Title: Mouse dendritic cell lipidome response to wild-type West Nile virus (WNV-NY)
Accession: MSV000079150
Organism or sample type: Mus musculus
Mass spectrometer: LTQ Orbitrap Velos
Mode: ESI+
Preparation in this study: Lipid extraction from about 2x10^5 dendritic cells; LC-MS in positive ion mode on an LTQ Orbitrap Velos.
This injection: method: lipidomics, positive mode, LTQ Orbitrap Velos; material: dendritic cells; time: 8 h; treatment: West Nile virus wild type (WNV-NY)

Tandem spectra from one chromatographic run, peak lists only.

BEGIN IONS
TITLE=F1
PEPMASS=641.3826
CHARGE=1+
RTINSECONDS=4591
121.003 69
180.987 66
283.265 100
381.025 75
444.061 94
518.072 71
534.249 67
581.334 83
624.827 91
END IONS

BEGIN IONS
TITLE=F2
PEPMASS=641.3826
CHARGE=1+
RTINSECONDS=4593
195.082 100
283.311 13
389.331 22
431.391 12
473.756 11
489.587 14
531.699 14
547.493 13
570.947 14
583.578 14
606.754 16
623.027 56
623.768 76
624.593 69
END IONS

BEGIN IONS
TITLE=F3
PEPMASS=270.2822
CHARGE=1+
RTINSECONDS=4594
144.174 3
158.141 100
182.218 3
196.180 3
209.204 3
210.143 3
212.180 7
213.235 3
228.142 6
234.216 4
238.271 4
243.059 3
252.260 49
253.177 12
END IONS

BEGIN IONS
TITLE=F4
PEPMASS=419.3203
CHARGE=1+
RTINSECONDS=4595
127.081 63
141.178 6
149.037 28
167.026 9
261.245 13
275.070 100
279.238 10
289.216 21
293.269 40
307.297 7
363.282 8
373.381 6
401.380 35
402.313 11
END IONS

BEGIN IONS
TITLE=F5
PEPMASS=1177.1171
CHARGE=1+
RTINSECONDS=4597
861.871 3
875.901 100
876.728 3
889.894 46
903.947 50
918.037 4
1159.571 2
END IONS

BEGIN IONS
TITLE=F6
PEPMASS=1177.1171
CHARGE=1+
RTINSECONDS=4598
875.912 100
889.907 40
904.038 49
918.001 7
END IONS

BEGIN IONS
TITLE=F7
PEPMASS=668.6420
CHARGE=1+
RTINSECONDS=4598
137.947 40
154.913 39
155.076 37
178.882 49
194.814 41
283.266 100
311.299 77
385.297 36
402.815 40
423.728 43
427.372 53
557.837 43
563.217 44
650.457 52
END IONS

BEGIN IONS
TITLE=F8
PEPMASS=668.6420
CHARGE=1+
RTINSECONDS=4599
283.318 22
311.124 34
415.213 13
416.114 38
417.021 16
497.192 11
499.149 12
547.185 23
608.243 10
623.350 31
633.512 19
639.262 13
650.800 100
651.673 61
END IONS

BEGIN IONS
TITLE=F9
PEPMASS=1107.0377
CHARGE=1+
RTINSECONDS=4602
805.791 69
806.713 2
833.834 100
834.544 4
861.929 35
889.978 7
1089.127 6
1090.012 2
END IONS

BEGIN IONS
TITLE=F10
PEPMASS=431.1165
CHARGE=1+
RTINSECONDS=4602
98.985 100
195.037 3
208.955 14
210.952 9
316.929 8
361.029 5
413.081 16
END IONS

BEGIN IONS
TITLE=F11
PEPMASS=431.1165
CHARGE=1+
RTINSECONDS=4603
209.019 12
211.021 5
237.091 86
285.287 4
305.858 3
307.319 5
319.000 52
320.994 85
343.164 32
371.020 10
372.358 3
375.255 23
413.194 100
414.331 24
END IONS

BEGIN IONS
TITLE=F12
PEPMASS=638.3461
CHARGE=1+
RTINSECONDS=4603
95.086 3
97.103 3
111.983 3
133.088 3
186.062 2
311.298 5
337.026 5
338.023 3
393.091 8
394.090 7
525.184 8
526.187 28
581.249 12
582.251 100
END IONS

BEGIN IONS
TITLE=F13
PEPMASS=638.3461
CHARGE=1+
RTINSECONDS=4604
387.017 3
526.416 5
580.778 4
581.538 19
582.317 100
596.592 2
619.785 4
620.623 8
621.515 30
629.627 2
END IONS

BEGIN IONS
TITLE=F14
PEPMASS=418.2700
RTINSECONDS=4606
117.089 15
181.036 14
191.204 17
237.216 20
251.161 78
284.334 17
357.667 24
358.307 42
362.136 37
376.220 21
383.469 29
389.252 17
400.293 100
401.310 59
END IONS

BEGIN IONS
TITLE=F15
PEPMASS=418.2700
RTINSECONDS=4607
165.937 22
182.219 8
183.040 10
191.177 12
217.267 6
218.117 10
251.135 25
306.194 7
330.384 7
362.274 29
382.432 10
383.427 13
400.258 100
401.269 40
END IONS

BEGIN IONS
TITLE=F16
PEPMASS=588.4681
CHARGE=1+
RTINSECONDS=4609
105.990 43
128.107 58
142.124 100
146.951 46
294.126 49
299.122 50
301.735 45
302.759 49
315.944 48
324.279 54
361.746 48
427.021 54
448.202 55
555.715 58
END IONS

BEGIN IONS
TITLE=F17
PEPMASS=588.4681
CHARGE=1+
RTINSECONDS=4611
128.103 14
142.044 100
169.170 9
455.374 13
461.448 11
503.430 9
516.911 9
543.539 9
552.393 12
553.510 31
554.754 17
570.451 56
571.375 54
579.506 12
END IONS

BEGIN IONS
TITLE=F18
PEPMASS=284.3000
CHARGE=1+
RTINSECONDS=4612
114.109 4
127.124 5
158.132 46
170.180 5
224.153 13
227.164 4
238.233 4
239.146 4
240.888 3
242.250 8
252.243 6
256.277 44
266.204 53
267.319 100
END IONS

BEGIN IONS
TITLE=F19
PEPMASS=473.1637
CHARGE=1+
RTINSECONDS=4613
195.118 5
237.099 100
279.214 2
417.299 4
455.252 11
456.280 4
END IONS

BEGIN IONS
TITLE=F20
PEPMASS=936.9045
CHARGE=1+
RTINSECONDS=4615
523.564 9
537.556 9
551.530 21
579.619 33
607.681 19
635.677 47
649.722 8
663.681 100
677.709 20
691.843 12
919.068 2
END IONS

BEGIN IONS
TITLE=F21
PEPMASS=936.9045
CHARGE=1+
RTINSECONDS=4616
523.599 4
537.603 8
551.584 21
579.608 27
607.697 16
635.645 40
649.801 7
663.696 100
664.721 3
677.788 16
691.768 14
918.842 3
END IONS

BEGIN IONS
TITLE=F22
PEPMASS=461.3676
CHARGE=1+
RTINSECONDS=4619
85.078 30
99.109 44
113.148 3
141.083 75
148.952 12
155.130 47
289.078 100
301.850 3
303.106 80
307.235 54
321.173 27
425.255 3
443.403 10
444.455 3
END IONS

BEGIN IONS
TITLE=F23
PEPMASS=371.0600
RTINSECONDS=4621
129.077 8
147.063 6
195.031 20
237.094 2
241.222 5
259.168 18
269.025 3
295.028 9
310.962 7
328.999 100
353.109 19
355.127 41
END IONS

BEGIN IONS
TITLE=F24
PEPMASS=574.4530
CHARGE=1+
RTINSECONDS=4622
128.109 95
289.342 18
322.232 8
383.699 10
433.386 9
434.205 16
444.370 10
447.527 21
472.494 9
514.502 31
515.706 9
538.794 9
556.638 100
557.564 99
END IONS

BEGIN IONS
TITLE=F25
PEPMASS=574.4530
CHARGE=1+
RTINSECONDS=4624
128.082 100
386.398 28
447.347 61
450.884 13
507.799 15
514.520 19
515.489 22
517.488 15
536.779 13
539.621 20
540.540 13
541.195 12
556.464 79
557.583 98
END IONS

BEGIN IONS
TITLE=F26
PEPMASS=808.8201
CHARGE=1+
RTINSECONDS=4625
339.292 12
367.453 12
395.459 11
423.428 25
451.515 12
507.503 12
509.540 20
523.629 23
535.582 63
537.547 100
549.508 47
551.600 21
563.567 24
790.913 13
END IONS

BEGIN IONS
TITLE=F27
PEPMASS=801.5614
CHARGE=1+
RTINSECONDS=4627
203.189 7
219.132 100
219.749 6
560.024 2
616.529 3
728.635 8
742.016 3
766.101 2
782.725 8
783.803 27
784.712 25
END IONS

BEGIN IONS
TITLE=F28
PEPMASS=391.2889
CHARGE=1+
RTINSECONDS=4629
149.002 67
166.991 27
195.056 4
233.092 6
251.084 3
261.163 16
279.135 100
289.260 6
331.231 7
332.135 4
349.772 3
373.330 26
374.347 9
375.270 4
END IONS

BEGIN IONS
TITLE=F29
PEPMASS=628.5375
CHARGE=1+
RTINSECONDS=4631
266.304 97
327.943 100
336.361 86
363.041 86
460.446 86
466.980 99
532.105 100
580.086 98
602.576 91
END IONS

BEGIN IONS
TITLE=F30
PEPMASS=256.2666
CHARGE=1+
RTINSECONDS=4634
88.055 8
126.122 4
129.049 5
162.154 6
180.085 23
183.134 9
184.181 5
196.165 50
200.255 7
203.180 8
213.092 5
215.257 7
238.177 100
239.141 44
END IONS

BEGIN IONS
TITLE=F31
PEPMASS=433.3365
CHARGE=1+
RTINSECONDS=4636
97.906 3
98.985 22
105.044 2
115.060 2
139.948 3
149.025 100
176.843 3
184.178 3
208.959 3
210.953 4
264.186 3
345.864 3
376.955 3
429.344 3
END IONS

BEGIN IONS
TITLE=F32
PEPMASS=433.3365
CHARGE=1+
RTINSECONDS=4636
85.083 49
99.138 14
127.106 68
141.078 80
149.043 25
275.099 100
288.088 5
289.137 89
293.157 28
307.214 22
320.908 13
322.974 15
415.462 17
416.357 14
END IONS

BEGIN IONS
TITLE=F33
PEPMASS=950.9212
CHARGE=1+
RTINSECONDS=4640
523.601 7
537.555 18
551.564 21
565.646 20
579.809 7
621.918 5
649.844 11
663.762 19
677.743 100
691.744 43
699.493 6
705.861 19
916.663 4
933.336 9
END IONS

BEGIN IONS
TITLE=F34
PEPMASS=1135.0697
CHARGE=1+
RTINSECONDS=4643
833.829 90
861.881 100
863.054 2
889.990 25
917.947 4
1117.921 2
END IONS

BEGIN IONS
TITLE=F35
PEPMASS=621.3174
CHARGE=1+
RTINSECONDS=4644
215.137 4
241.204 7
243.229 3
271.229 13
279.132 5
335.208 14
427.213 9
433.210 8
453.292 4
509.234 42
565.276 100
603.631 2
END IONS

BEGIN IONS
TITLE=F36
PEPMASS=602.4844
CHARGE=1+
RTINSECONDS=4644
142.123 91
176.203 70
187.911 100
295.074 96
464.718 91
482.386 88
END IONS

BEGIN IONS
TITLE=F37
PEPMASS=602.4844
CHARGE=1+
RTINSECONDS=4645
463.394 16
476.448 15
542.563 13
543.485 14
544.388 17
555.654 19
556.478 16
560.930 15
566.641 14
567.738 29
568.634 14
584.630 100
585.465 61
593.490 13
END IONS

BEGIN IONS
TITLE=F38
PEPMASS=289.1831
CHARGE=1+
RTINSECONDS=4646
106.087 10
116.910 15
121.030 14
125.001 11
144.942 12
160.979 8
162.976 8
172.974 100
174.916 89
175.933 6
190.984 17
224.968 12
228.207 6
229.036 25
END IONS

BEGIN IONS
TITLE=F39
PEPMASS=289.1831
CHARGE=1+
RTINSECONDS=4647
106.118 6
149.158 6
187.062 8
201.129 8
225.020 7
228.258 8
229.054 32
230.014 28
231.075 16
247.152 11
253.219 13
260.180 9
271.220 100
272.243 6
END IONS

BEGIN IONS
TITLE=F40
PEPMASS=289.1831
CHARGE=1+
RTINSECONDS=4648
107.090 9
153.006 12
157.083 12
166.102 8
183.134 11
201.070 12
229.134 100
230.147 11
231.138 18
243.245 21
254.268 8
257.146 14
261.198 22
271.292 58
END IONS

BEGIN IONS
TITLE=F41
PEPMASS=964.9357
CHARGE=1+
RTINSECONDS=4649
495.701 3
551.581 20
565.577 9
579.516 12
607.618 66
635.603 29
663.656 100
664.776 2
677.731 14
691.725 46
705.723 5
719.809 10
947.081 6
948.059 3
END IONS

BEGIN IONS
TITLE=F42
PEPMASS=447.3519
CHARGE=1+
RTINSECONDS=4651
141.132 69
149.085 6
167.075 2
289.190 100
307.206 33
END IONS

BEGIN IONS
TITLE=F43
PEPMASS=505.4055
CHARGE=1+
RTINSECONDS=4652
107.978 9
227.251 13
235.286 9
263.242 11
283.133 10
375.337 10
447.353 9
449.509 10
469.482 15
478.290 10
487.392 99
488.343 100
489.190 13
497.192 9
END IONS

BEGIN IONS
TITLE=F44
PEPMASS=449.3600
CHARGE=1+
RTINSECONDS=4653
99.138 22
100.087 13
141.063 81
142.110 59
143.118 24
149.077 7
289.164 33
290.171 95
291.119 100
308.200 23
309.168 33
389.336 5
431.320 26
432.132 5
END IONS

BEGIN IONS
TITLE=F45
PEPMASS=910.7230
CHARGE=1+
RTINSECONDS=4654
580.742 25
608.781 27
609.845 35
618.181 20
636.775 18
637.738 57
659.368 22
715.500 17
774.976 21
796.870 16
852.480 20
853.878 19
869.229 21
892.945 100
END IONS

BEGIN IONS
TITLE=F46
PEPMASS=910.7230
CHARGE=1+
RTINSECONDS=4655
523.751 44
551.524 69
609.668 90
770.631 49
775.756 44
789.299 45
826.223 39
845.640 42
847.693 55
867.719 60
875.965 35
882.554 100
892.849 99
893.840 39
END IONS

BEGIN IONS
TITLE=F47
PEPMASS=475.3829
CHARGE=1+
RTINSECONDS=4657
85.063 30
99.103 24
141.167 46
148.989 15
169.164 32
289.237 68
303.213 57
307.213 53
317.090 32
321.314 34
335.361 17
419.240 38
425.486 16
457.511 100
END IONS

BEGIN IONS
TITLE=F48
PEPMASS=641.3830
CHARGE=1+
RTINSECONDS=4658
123.119 46
136.860 37
187.150 40
195.037 100
215.237 39
221.857 44
283.268 81
339.704 31
454.837 41
588.095 38
607.422 42
END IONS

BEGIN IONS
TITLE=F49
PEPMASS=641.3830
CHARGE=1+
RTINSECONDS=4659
194.941 100
211.128 11
267.255 13
387.474 10
397.362 11
578.541 11
581.450 27
585.607 12
599.775 10
606.539 10
613.495 15
622.885 20
623.673 58
624.497 30
END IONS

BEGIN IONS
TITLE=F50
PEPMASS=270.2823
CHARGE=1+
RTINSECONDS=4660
125.103 2
144.108 5
158.170 100
168.161 2
172.177 2
210.210 14
212.094 2
224.274 4
234.184 6
252.170 49
253.209 10
END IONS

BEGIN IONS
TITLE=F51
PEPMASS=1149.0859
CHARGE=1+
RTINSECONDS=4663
667.861 2
833.963 3
847.928 100
848.765 4
849.948 3
861.893 54
862.516 4
875.902 98
889.997 22
903.967 15
925.624 3
953.642 3
1130.247 4
1131.389 8
END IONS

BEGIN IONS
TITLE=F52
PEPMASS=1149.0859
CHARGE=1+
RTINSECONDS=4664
781.035 2
819.900 2
847.878 100
848.880 3
861.889 40
875.922 85
889.968 19
904.010 8
937.781 2
939.356 2
981.324 6
1130.815 9
1132.358 4
END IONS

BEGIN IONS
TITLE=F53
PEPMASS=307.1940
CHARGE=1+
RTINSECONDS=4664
95.087 6
109.102 7
121.030 56
123.084 5
144.100 4
149.025 100
161.132 4
213.057 19
274.805 4
289.212 5
293.910 6
END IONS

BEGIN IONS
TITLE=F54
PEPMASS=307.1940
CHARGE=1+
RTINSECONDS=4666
111.125 3
141.136 24
149.088 100
153.111 3
167.129 26
179.145 4
219.250 3
231.219 3
250.184 3
251.290 5
271.212 8
279.303 7
289.204 53
290.229 7
END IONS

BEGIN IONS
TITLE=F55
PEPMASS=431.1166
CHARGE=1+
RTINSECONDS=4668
98.985 100
120.124 2
123.119 3
124.056 3
149.026 3
195.039 5
203.940 2
208.955 15
210.952 6
311.293 4
316.929 18
361.028 6
413.080 29
420.451 2
END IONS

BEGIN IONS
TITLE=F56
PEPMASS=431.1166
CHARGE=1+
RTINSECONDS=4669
125.116 8
209.040 10
210.943 7
237.061 76
307.313 5
318.951 42
320.932 98
341.271 5
341.979 5
343.102 21
371.349 5
375.281 12
413.148 100
414.148 23
END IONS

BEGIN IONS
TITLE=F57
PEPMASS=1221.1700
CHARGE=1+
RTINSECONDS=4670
891.035 2
891.991 3
917.971 12
918.996 70
920.001 100
920.671 5
946.947 3
947.935 4
969.910 3
END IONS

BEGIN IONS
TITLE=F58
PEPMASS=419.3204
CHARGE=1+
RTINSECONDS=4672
113.137 11
127.123 58
141.088 12
148.973 22
166.871 5
195.201 5
261.221 12
274.327 10
275.198 100
289.201 19
293.279 29
307.318 5
401.330 33
402.347 5
END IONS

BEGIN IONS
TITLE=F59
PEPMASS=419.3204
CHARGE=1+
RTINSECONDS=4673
113.125 9
127.112 55
148.995 25
167.029 9
195.137 5
261.185 28
265.172 4
275.178 100
289.173 24
293.293 22
387.326 5
401.295 38
402.351 11
410.918 6
END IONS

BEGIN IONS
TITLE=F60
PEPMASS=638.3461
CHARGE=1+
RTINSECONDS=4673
283.268 2
311.299 3
337.026 3
338.030 3
393.089 8
394.096 9
525.183 8
526.188 24
581.250 13
582.251 100
END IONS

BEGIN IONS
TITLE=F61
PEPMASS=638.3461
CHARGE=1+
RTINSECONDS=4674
526.202 4
578.544 2
581.256 12
582.333 100
583.516 4
620.688 10
621.528 14
END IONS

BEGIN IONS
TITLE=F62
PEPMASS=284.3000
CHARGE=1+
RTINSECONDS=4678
134.090 6
142.139 4
153.200 6
158.156 67
170.145 7
200.148 5
222.209 4
224.153 5
225.078 4
242.170 8
248.299 4
256.244 75
266.230 62
267.211 100
END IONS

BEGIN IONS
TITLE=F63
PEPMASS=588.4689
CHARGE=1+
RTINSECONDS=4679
128.086 12
142.090 73
223.108 14
283.251 13
355.145 12
447.282 22
461.456 12
490.481 11
525.518 11
528.223 13
569.619 17
570.523 68
571.525 100
579.655 16
END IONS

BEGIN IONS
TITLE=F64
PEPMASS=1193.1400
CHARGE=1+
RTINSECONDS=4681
863.980 2
889.992 6
890.892 58
891.938 100
919.076 18
919.957 34
1175.266 3
END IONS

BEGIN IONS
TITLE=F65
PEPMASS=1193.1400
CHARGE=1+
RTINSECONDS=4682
863.674 2
889.968 15
890.929 62
891.868 100
893.156 3
917.946 6
918.889 27
919.905 43
920.811 3
948.037 2
1175.094 4
1175.989 2
1176.681 2
END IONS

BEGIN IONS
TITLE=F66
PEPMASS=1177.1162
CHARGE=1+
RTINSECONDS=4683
875.954 100
889.896 32
903.925 46
918.056 7
1158.505 3
1159.456 4
END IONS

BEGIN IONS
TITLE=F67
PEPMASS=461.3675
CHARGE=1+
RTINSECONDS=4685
85.110 30
99.090 39
113.080 5
141.044 69
149.034 11
155.044 59
288.289 6
289.151 100
301.977 4
303.226 94
307.143 45
321.212 37
425.143 4
443.398 9
END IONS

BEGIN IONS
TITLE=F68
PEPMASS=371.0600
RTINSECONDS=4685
116.969 12
118.985 2
159.017 2
195.038 100
268.953 8
311.000 11
329.011 14
353.048 5
371.059 8
END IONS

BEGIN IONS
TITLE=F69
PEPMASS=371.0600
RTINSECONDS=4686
129.024 5
147.013 5
195.017 20
203.118 3
241.165 3
259.157 12
268.913 4
286.977 3
295.001 9
311.016 9
329.009 100
353.214 18
355.110 33
END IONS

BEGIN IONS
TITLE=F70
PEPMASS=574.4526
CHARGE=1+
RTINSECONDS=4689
128.043 59
221.037 7
312.349 7
346.205 6
447.373 43
461.319 9
498.693 8
506.888 7
511.521 7
514.572 9
540.405 9
554.387 8
556.694 100
557.596 42
END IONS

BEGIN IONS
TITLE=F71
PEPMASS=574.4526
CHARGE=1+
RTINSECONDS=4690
128.100 100
185.200 9
295.243 14
322.165 9
434.224 22
443.175 11
447.448 46
514.012 9
516.421 15
517.694 13
539.286 16
540.811 12
556.573 74
557.439 76
END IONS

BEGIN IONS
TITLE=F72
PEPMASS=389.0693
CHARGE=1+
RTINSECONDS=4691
195.048 8
262.244 10
277.274 15
279.270 8
327.730 8
329.235 16
332.220 9
333.349 11
347.391 8
353.246 8
354.219 10
357.143 10
371.292 100
372.330 68
END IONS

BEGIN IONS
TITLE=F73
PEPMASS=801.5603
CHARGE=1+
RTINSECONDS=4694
203.146 5
219.138 100
549.490 3
559.434 4
560.395 4
573.603 2
616.457 2
671.537 2
727.692 2
728.526 9
783.611 21
784.650 18
END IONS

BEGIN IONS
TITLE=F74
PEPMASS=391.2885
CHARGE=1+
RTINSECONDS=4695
113.131 27
148.997 53
167.058 20
233.203 6
251.152 4
261.201 14
263.146 2
275.206 3
279.165 100
289.244 5
331.196 4
349.347 3
374.392 5
375.383 2
END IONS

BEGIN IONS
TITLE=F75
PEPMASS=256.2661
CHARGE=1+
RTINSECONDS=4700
110.059 4
116.138 5
154.172 6
180.073 16
181.165 6
186.133 6
196.188 22
197.115 18
198.088 10
214.119 10
224.250 7
226.163 7
238.240 100
239.210 33
END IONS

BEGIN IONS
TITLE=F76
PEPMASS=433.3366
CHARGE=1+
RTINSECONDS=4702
91.912 2
98.985 42
141.940 3
149.025 100
208.955 7
210.952 8
219.944 2
287.174 3
302.377 3
349.417 3
377.090 3
415.778 3
423.421 3
END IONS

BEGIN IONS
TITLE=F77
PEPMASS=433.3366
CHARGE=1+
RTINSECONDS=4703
85.070 38
127.101 68
141.052 70
148.997 24
210.930 8
275.072 100
289.114 95
293.138 29
307.183 31
318.960 8
320.941 76
322.907 52
415.429 13
416.263 10
END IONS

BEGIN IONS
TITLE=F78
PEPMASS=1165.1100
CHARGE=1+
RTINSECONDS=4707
861.799 10
862.922 84
863.920 100
868.706 4
889.838 9
890.914 60
891.966 80
919.114 17
919.996 14
1105.198 4
1129.017 4
1146.870 7
1147.993 4
1148.630 4
END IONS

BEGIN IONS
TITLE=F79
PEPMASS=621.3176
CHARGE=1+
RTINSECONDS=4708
213.166 5
215.145 12
223.054 11
243.177 4
271.209 26
279.117 20
312.925 5
335.181 18
427.068 19
433.158 23
453.128 13
509.190 35
565.254 5
621.316 100
END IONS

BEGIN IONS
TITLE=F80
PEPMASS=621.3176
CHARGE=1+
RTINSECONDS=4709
215.071 4
241.120 8
243.203 2
271.195 16
279.081 5
335.149 17
427.086 11
433.190 12
453.128 4
509.214 48
565.289 100
603.602 2
END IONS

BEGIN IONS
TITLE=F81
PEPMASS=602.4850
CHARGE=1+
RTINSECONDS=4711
142.118 16
156.182 38
197.162 16
291.925 20
414.424 20
475.905 15
491.829 18
525.342 17
528.535 17
541.280 15
566.628 23
567.629 37
584.482 100
585.458 73
END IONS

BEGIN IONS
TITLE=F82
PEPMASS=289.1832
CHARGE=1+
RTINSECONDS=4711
106.087 13
116.911 9
121.030 11
125.001 11
144.942 12
160.978 6
162.975 9
172.973 100
174.916 89
190.984 12
224.968 11
228.208 6
229.037 26
232.996 6
END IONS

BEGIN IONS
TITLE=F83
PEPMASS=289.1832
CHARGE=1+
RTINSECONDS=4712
97.075 13
106.143 13
149.164 9
187.155 11
189.048 12
229.050 89
230.088 12
231.143 20
233.230 14
243.233 14
245.262 14
246.126 9
271.106 100
272.032 33
END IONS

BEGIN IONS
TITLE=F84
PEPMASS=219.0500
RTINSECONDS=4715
95.133 5
106.861 7
125.084 4
133.164 3
140.981 100
145.169 7
149.150 14
160.167 8
173.174 9
177.216 18
191.142 9
201.185 15
END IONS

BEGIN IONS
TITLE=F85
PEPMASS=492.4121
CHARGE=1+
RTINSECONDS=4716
195.250 2
282.306 3
391.228 2
432.245 3
433.273 4
446.488 7
447.414 100
474.470 18
475.421 11
END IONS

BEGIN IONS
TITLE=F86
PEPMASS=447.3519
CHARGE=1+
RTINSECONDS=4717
83.094 3
85.111 25
99.087 17
141.085 66
149.022 6
289.096 100
307.169 32
END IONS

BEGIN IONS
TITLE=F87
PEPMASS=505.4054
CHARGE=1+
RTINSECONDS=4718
227.146 7
235.166 10
249.261 9
253.195 13
281.184 8
311.155 8
431.745 9
443.351 8
445.392 20
469.405 17
478.495 20
487.399 100
488.286 63
489.036 7
END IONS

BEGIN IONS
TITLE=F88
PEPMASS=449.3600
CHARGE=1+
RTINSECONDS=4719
85.079 49
86.085 23
141.101 93
142.100 84
149.027 10
289.145 35
290.159 94
291.162 100
307.263 16
308.244 43
309.190 38
389.299 10
430.880 11
432.424 10
END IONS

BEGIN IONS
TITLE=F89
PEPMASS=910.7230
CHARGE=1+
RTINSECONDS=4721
567.468 30
608.749 45
609.632 38
651.806 25
659.234 28
685.946 35
792.114 46
828.239 31
832.888 40
839.942 35
854.173 34
883.021 28
893.135 100
893.751 45
END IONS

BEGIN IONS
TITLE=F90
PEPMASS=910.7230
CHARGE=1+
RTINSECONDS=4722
329.148 38
498.336 33
524.549 25
533.581 25
607.484 43
608.823 73
635.426 44
645.071 40
688.810 26
715.233 38
850.998 26
852.954 36
864.881 37
893.571 100
END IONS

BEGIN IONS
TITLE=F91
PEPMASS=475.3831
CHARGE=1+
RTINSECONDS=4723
149.063 16
154.997 46
169.154 26
289.118 90
303.271 64
307.345 29
317.305 26
321.367 20
335.011 18
363.235 20
401.386 18
419.327 33
457.349 100
458.269 63
END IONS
